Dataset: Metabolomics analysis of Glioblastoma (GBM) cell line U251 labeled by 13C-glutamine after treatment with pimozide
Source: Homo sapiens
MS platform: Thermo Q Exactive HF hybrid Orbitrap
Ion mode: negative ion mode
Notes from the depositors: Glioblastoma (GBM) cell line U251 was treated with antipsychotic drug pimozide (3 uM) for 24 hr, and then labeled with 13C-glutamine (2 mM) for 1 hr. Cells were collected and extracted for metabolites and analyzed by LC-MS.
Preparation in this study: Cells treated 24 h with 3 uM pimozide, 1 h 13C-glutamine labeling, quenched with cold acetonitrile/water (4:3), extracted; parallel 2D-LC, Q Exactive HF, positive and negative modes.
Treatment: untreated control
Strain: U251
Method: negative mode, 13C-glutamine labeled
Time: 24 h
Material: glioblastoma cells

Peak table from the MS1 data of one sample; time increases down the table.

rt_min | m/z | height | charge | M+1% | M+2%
1.43 | 274.104 | 4.0e5 | - | - | -
1.43 | 667.866 | 3.1e5 | - | - | -
1.44 | 284.137 | 1.7e5 | - | - | -
1.44 | 105.019 | 5.1e5 | - | - | -
1.44 | 665.868 | 4.3e5 | - | - | -
1.44 | 90.019 | 2.4e5 | - | - | -
1.45 | 194.997 | 3.9e5 | - | - | -
1.46 | 140.996 | 2.6e5 | - | - | -
1.46 | 144.967 | 3.2e5 | - | - | -
1.46 | 119.947 | 2.0e5 | - | - | -
1.46 | 261.072 | 1.6e6 | 1 | 10 | -
1.46 | 228.903 | 2.7e5 | - | - | -
1.46 | 218.874 | 2.3e5 | - | - | -
1.46 | 232.010 | 2.1e5 | - | - | -
1.46 | 212.887 | 6.3e5 | - | - | -
1.46 | 247.093 | 6.1e5 | 1 | 7 | -
1.46 | 146.028 | 2.8e5 | - | - | -
1.46 | 284.775 | 2.4e5 | - | - | -
1.46 | 136.918 | 2.2e5 | - | - | -
1.46 | 283.054 | 2.2e5 | - | - | -
1.46 | 154.996 | 1.8e5 | - | - | -
1.46 | 216.928 | 1.8e5 | - | - | -
1.47 | 247.976 | 2.6e5 | - | - | -
1.47 | 219.062 | 1.9e5 | - | - | -
1.47 | 145.062 | 2.9e5 | - | - | -
1.47 | 381.043 | 1.9e5 | - | - | -
1.47 | 209.834 | 1.9e5 | - | - | -
1.47 | 231.003 | 3.3e5 | - | - | -
1.47 | 286.772 | 1.8e5 | - | - | -
1.48 | 177.041 | 1.1e6 | - | - | -
1.48 | 238.931 | 3.2e5 | - | - | -
1.48 | 272.842 | 3.0e5 | - | - | -
1.48 | 212.839 | 2.9e5 | - | - | -
1.48 | 218.066 | 1.6e5 | - | - | -
1.48 | 387.114 | 1.6e5 | - | - | -
1.48 | 201.802 | 9.2e5 | - | - | -
1.48 | 161.843 | 7.3e5 | - | - | -
1.48 | 205.840 | 6.5e5 | - | - | -
1.48 | 156.916 | 1.7e5 | - | - | -
1.49 | 119.035 | 1.2e6 | - | - | -
1.49 | 207.837 | 6.0e5 | - | - | -
1.49 | 125.873 | 2.2e5 | - | - | -
1.49 | 330.801 | 2.0e5 | - | - | -
1.49 | 268.800 | 1.0e6 | - | - | -
1.49 | 166.833 | 9.5e5 | - | - | -
1.49 | 304.115 | 7.8e5 | 1 | 15 | -
1.49 | 270.798 | 6.6e5 | - | - | -
1.49 | 210.842 | 6.3e5 | - | - | -
1.49 | 266.803 | 6.2e5 | - | - | -
1.49 | 219.981 | 5.1e5 | - | - | -
1.49 | 208.845 | 5.0e5 | - | - | -
1.49 | 377.085 | 4.6e5 | - | - | -
1.49 | 229.083 | 4.1e5 | - | - | -
1.49 | 270.845 | 3.4e5 | - | - | -
1.49 | 199.997 | 3.1e5 | - | - | -
1.49 | 326.759 | 2.6e5 | - | - | -
1.49 | 272.795 | 2.5e5 | - | - | -
1.49 | 220.871 | 2.2e5 | - | - | -
1.49 | 276.832 | 2.2e5 | - | - | -
1.49 | 221.978 | 1.9e5 | - | - | -
1.49 | 230.010 | 1.7e5 | - | - | -
1.49 | 193.815 | 4.9e5 | - | - | -
1.49 | 278.829 | 2.5e5 | - | - | -
1.49 | 328.756 | 2.2e5 | - | - | -
1.49 | 286.861 | 2.2e5 | - | - | -
1.49 | 296.890 | 1.9e5 | - | - | -
1.49 | 288.858 | 1.8e5 | - | - | -
1.49 | 234.869 | 1.8e5 | - | - | -
1.49 | 255.822 | 1.7e5 | - | - | -
1.49 | 163.840 | 6.3e5 | - | - | -
1.49 | 165.836 | 2.0e5 | - | - | -
1.49 | 196.811 | 1.6e5 | - | - | -
1.50 | 230.900 | 2.0e5 | - | - | -
1.50 | 328.804 | 1.8e5 | - | - | -
1.50 | 180.900 | 1.6e5 | - | - | -
1.50 | 178.046 | 5.9e5 | - | - | -
1.50 | 135.040 | 3.9e5 | - | - | -
1.50 | 169.062 | 2.1e5 | - | - | -
1.51 | 194.997 | 4.1e5 | - | - | -
1.51 | 535.966 | 4.2e5 | - | - | -
1.51 | 232.994 | 3.7e5 | - | - | -
1.51 | 237.008 | 2.5e5 | - | - | -
1.51 | 257.879 | 2.0e5 | - | - | -
1.52 | 251.989 | 1.9e5 | - | - | -
1.52 | 192.034 | 1.6e6 | - | - | -
1.52 | 192.089 | 6.4e5 | - | - | -
1.52 | 260.021 | 2.4e5 | - | - | -
1.52 | 348.037 | 1.6e5 | - | - | -
1.53 | 275.088 | 1.2e6 | 1 | 14 | -
1.53 | 249.992 | 4.8e5 | - | - | -
1.53 | 248.931 | 4.8e5 | - | - | -
1.53 | 187.072 | 4.8e5 | - | - | -
1.53 | 318.094 | 2.4e5 | - | - | -
1.53 | 215.965 | 2.3e5 | - | - | -
1.53 | 331.125 | 1.9e5 | - | - | -
1.53 | 285.122 | 1.7e5 | - | - | -
1.53 | 280.105 | 1.7e5 | - | - | -
1.53 | 71.014 | 8.5e5 | 1 | 8 | -
1.53 | 193.983 | 6.3e5 | - | - | -
1.53 | 335.052 | 1.6e5 | - | - | -
